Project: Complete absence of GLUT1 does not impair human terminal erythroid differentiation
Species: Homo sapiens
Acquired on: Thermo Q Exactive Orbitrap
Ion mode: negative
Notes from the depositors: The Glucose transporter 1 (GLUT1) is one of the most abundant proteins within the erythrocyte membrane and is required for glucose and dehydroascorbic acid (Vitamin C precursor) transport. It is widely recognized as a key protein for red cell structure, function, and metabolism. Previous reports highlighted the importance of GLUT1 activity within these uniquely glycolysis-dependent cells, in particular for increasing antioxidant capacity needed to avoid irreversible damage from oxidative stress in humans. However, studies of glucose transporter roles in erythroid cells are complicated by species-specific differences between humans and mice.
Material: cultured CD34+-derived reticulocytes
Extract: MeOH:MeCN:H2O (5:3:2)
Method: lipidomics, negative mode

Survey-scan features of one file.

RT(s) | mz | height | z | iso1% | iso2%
174 | 877.5483 | 1.6e5 | 1 | 38 | -
174 | 900.5978 | 1.4e5 | 1 | 70 | -
174 | 173.0810 | 1.3e5 | - | - | -
174 | 459.2262 | 1.3e5 | - | - | -
174 | 460.2247 | 1.2e5 | - | - | -
174 | 814.5243 | 1.2e5 | 1 | 49 | -
174 | 341.2232 | 1.1e5 | - | - | -
174 | 447.2705 | 1.1e5 | - | - | -
174 | 200.1314 | 9.9e4 | - | - | -
174 | 757.6570 | 9.4e4 | - | - | -
174 | 786.5298 | 9.0e4 | - | - | -
174 | 425.2761 | 9.0e4 | - | - | -
174 | 898.5826 | 8.6e4 | 1 | 50 | -
174 | 786.4932 | 7.7e4 | 1 | 62 | -
174 | 463.3454 | 7.4e4 | - | - | -
174 | 843.5226 | 6.9e4 | - | - | -
174 | 329.1610 | 5.5e4 | - | - | -
174 | 1001.5525 | 4.9e4 | - | - | -
174 | 221.0813 | 3.6e4 | - | - | -
174 | 395.3529 | 3.5e4 | - | - | -
174 | 197.9058 | 3.4e4 | - | - | -
174 | 297.1530 | 3.1e4 | - | - | -
174 | 896.5670 | 3.1e4 | - | - | -
174 | 415.2164 | 3.0e4 | - | - | -
174 | 871.5532 | 3.0e4 | - | - | -
174 | 215.1284 | 2.9e4 | - | - | -
174 | 423.3481 | 2.9e4 | - | - | -
174 | 840.5396 | 2.8e4 | - | - | -
174 | 267.0655 | 2.4e4 | - | - | -
175 | 872.5667 | 1.8e5 | 1 | 56 | -
175 | 351.2516 | 1.4e5 | - | - | -
175 | 454.3901 | 1.1e5 | - | - | -
175 | 467.2866 | 8.6e4 | - | - | -
175 | 850.5252 | 7.9e4 | - | - | -
175 | 772.5135 | 7.2e4 | - | - | -
175 | 949.5219 | 6.4e4 | - | - | -
175 | 169.0973 | 5.5e4 | - | - | -
175 | 463.2654 | 5.4e4 | 2 | 70 | -
175 | 899.5309 | 5.1e4 | - | - | -
175 | 245.1028 | 4.1e4 | - | - | -
